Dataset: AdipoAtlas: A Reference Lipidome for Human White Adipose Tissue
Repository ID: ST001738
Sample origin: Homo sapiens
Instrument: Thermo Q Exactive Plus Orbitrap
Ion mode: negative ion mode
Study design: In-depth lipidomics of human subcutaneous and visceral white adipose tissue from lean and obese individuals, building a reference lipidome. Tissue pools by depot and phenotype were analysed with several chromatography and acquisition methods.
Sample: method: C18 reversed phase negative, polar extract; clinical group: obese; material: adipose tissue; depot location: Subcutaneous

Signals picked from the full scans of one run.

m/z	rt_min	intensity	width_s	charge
600.521	16.69	1.1e7	11	1
802.560	16.79	1.6e7	16	1
828.576	16.83	2.5e6	15	-
174.956	16.88	1.5e6	8	-
132.868	16.88	1.3e6	8	-
112.985	16.93	1.7e6	2	-
174.956	16.95	1.7e6	8	-
132.868	16.95	1.3e6	4	-
112.985	17.00	1.8e6	12	-
212.075	17.09	1.7e6	5	-
797.604	17.12	6.0e6	13	1
174.956	17.17	1.4e6	3	-
810.565	17.18	5.3e6	14	1
212.075	17.19	1.6e6	3	-
112.986	17.19	1.5e6	3	-
212.075	17.22	1.7e6	10	-
174.956	17.26	1.6e6	7	-
132.868	17.27	1.3e6	5	-
112.985	17.31	1.7e6	7	-
132.868	17.38	1.6e6	17	-
722.513	17.39	7.1e6	11	1
748.528	17.39	2.7e6	12	1
212.075	17.41	1.8e6	11	-
582.510	17.50	8.2e6	9	1
786.565	17.50	3.2e6	15	1
812.581	17.50	1.6e6	18	1
112.985	17.51	2.0e6	5	-
212.075	17.58	1.7e6	4	-
112.985	17.61	2.1e6	7	-
174.956	17.61	1.9e6	16	-
132.868	17.61	1.6e6	7	-
112.985	17.65	2.2e6	6	-
612.521	17.66	9.7e6	11	1
566.514	17.66	1.3e6	11	1
212.075	17.67	1.7e6	8	-
775.597	17.79	2.7e6	13	1
779.563	17.80	1.8e6	15	-
212.075	17.82	1.8e6	3	-
778.560	17.84	4.1e6	17	-
806.582	17.84	2.0e6	16	-
212.075	17.86	1.7e6	2	-
804.576	17.90	1.6e7	16	1
212.075	17.91	1.7e6	5	-
854.591	17.98	3.6e6	15	1
112.985	17.99	1.5e6	6	-
212.075	18.02	1.7e6	4	-
212.075	18.05	1.7e6	6	-
766.539	18.12	1.9e6	11	1
112.985	18.14	1.7e6	3	-
212.075	18.14	1.7e6	10	-
174.956	18.21	1.7e6	10	-
112.985	18.22	1.8e6	6	-
174.956	18.24	1.7e6	2	-
830.592	18.27	7.7e6	16	1
132.868	18.28	1.3e6	2	-
174.956	18.30	1.9e6	4	-
132.868	18.34	1.5e6	4	-
112.986	18.35	2.5e6	3	-
132.868	18.36	1.9e6	2	-
112.985	18.38	2.7e6	4	-
132.868	18.40	2.0e6	2	-
174.956	18.42	2.3e6	8	-
112.985	18.43	2.8e6	4	-
132.868	18.45	2.2e6	11	-
174.956	18.48	2.3e6	5	-
112.985	18.48	2.9e6	5	-
212.075	18.51	1.7e6	5	-
788.581	18.59	1.5e6	15	-
132.868	18.60	1.7e6	3	-
212.075	18.61	1.7e6	6	-
174.956	18.61	2.2e6	8	-
132.868	18.66	2.1e6	3	-
700.529	18.67	1.7e6	10	1
750.544	18.72	4.6e6	11	1
112.985	18.75	2.5e6	8	-
212.075	18.76	1.8e6	4	-
112.985	18.78	2.7e6	2	-
174.956	18.80	2.3e6	6	-
112.985	18.84	3.1e6	6	-
174.956	18.84	2.5e6	3	-
212.075	18.84	1.6e6	5	-
132.868	18.86	2.0e6	2	-
112.985	18.89	3.1e6	6	-
174.956	18.93	2.6e6	12	-
212.075	18.95	1.7e6	6	-
112.985	18.96	3.2e6	3	-
112.986	18.99	3.0e6	2	-
112.985	19.01	2.9e6	5	-
212.075	19.01	1.7e6	7	-
174.956	19.07	2.5e6	7	-
855.660	19.07	2.1e6	14	1
132.868	19.07	1.9e6	13	-
112.985	19.12	2.7e6	10	-
803.628	19.19	2.0e6	15	-
212.075	19.22	1.8e6	9	-
832.607	19.25	3.7e6	17	1
112.986	19.28	2.7e6	3	-
829.644	19.28	1.5e6	18	1
174.956	19.31	2.6e6	5	-
212.075	19.31	1.8e6	5	-
